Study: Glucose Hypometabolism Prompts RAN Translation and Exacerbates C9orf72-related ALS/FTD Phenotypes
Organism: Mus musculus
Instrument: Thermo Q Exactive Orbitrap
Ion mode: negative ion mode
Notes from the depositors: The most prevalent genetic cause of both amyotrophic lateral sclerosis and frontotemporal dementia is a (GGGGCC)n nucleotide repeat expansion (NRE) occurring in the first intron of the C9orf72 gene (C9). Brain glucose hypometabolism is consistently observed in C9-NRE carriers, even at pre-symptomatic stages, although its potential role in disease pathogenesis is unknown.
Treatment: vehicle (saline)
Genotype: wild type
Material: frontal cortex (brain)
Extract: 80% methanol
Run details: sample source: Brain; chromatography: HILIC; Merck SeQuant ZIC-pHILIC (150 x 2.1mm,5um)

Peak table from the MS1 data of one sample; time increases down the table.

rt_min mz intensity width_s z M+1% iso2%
8.60 113.991 1.9e4 5 - - -
8.60 269.088 1.8e4 6 - - -
8.62 194.103 2.5e5 7 1 12 -
8.62 343.187 1.2e5 9 1 15 -
8.62 125.900 5.7e4 10 - - -
8.62 354.083 4.8e4 14 - - -
8.62 401.156 2.9e4 6 - - -
8.62 425.190 1.9e4 10 - - -
8.65 143.991 8.3e4 12 - - -
8.65 272.062 4.5e4 12 - - -
8.65 249.055 2.8e4 12 - - -
8.65 220.018 2.2e4 19 - - -
8.65 84.991 2.1e4 18 - - -
8.65 291.007 2.1e4 18 - - -
8.65 113.989 1.9e4 42 - - -
8.67 202.987 2.4e5 19 1 5 -
8.67 256.086 9.2e4 20 - - -
8.67 329.172 2.8e4 10 - - -
8.67 360.130 2.8e4 13 - - -
8.67 92.007 2.3e4 11 - - -
8.69 253.031 2.6e5 20 1 11 -
8.69 262.069 1.6e5 14 - - -
8.69 225.061 5.8e4 18 - - -
8.71 219.014 2.2e5 23 - - -
8.71 242.052 1.8e5 12 1 7 -
8.71 248.054 7.8e4 11 - - -
8.71 142.975 6.4e4 25 - - -
8.71 80.975 5.1e4 24 - - -
8.71 265.044 5.1e4 8 - - -
8.71 188.972 4.8e4 14 - - -
8.71 330.057 2.8e4 10 - - -
8.71 231.023 2.7e4 8 - - -
8.71 284.990 2.7e4 15 - - -
8.71 82.972 2.3e4 20 - - -
8.71 284.051 1.9e4 9 - - -
8.73 187.010 9.9e4 20 - - -
8.73 383.122 6.0e4 10 - - -
8.73 209.004 4.9e4 18 - - -
8.73 160.977 2.3e4 18 - - -
8.73 201.113 2.1e4 16 - - -
8.73 195.051 2.0e4 16 - - -
8.75 163.025 2.4e5 23 - - -
8.75 236.953 6.4e4 11 - - -
8.75 354.032 6.0e4 14 - - -
8.75 118.918 5.8e4 16 - - -
8.75 237.950 4.6e4 11 - - -
8.75 344.073 4.3e4 14 - - -
8.75 203.067 4.2e4 14 - - -
8.75 372.093 3.2e4 15 - - -
8.75 199.072 3.0e4 15 - - -
8.75 300.020 3.0e4 15 - - -
8.75 263.073 2.0e4 11 - - -
8.75 295.920 1.8e4 5 - - -
8.77 313.931 1.7e5 11 - - -
8.77 193.035 3.9e4 21 - - -
8.77 163.040 3.4e4 106 - - -
8.77 314.930 3.2e4 10 - - -
8.77 282.010 2.7e4 14 - - -
8.77 237.025 2.7e4 19 - - -
8.77 326.110 1.9e4 19 - - -
8.77 126.056 1.7e4 44 - - -
8.79 159.077 2.1e5 13 1 8 -
8.79 338.073 1.9e5 13 1 14 -
8.79 218.963 9.3e4 19 - - -
8.79 320.011 7.3e4 10 - - -
8.79 171.077 4.0e4 23 - - -
8.79 225.055 2.9e4 11 - - -
8.79 132.066 2.8e4 10 - - -
8.79 217.030 2.3e4 18 - - -
8.79 315.927 2.0e4 8 - - -
8.81 144.030 2.7e5 14 1 7 -
8.81 126.020 1.7e5 20 - - -
8.81 192.034 1.4e5 13 - - -
8.81 125.900 5.8e4 13 - - -
8.81 215.033 5.6e4 19 - - -
8.81 317.995 3.3e4 13 - - -
8.81 241.081 2.2e4 10 - - -
8.81 263.999 2.1e4 14 - - -
8.81 196.011 2.0e4 16 - - -
8.83 336.057 7.3e4 13 - - -
8.83 185.011 4.2e4 10 - - -
8.83 311.062 4.1e4 11 - - -
8.83 242.044 3.4e4 13 - - -
8.83 266.015 2.8e4 18 - - -
8.83 365.998 2.4e4 9 - - -
8.83 384.060 2.0e4 9 - - -
8.85 89.002 1.1e5 35 - - -
8.85 201.004 2.7e4 29 - - -
8.85 138.023 2.2e4 6 - - -
8.85 138.031 2.0e4 52 - - -
8.88 365.085 6.5e4 8 - - -
8.88 253.009 5.3e4 8 - - -
8.88 343.011 2.3e4 8 - - -
8.88 148.040 2.2e4 31 - - -
8.90 376.065 1.7e5 8 - - -
8.90 175.025 1.3e5 15 - - -
8.90 371.051 1.3e5 6 - - -
8.90 393.032 1.2e5 9 - - -
8.90 350.109 1.1e5 10 1 16 -
8.90 349.028 9.4e4 10 - - -
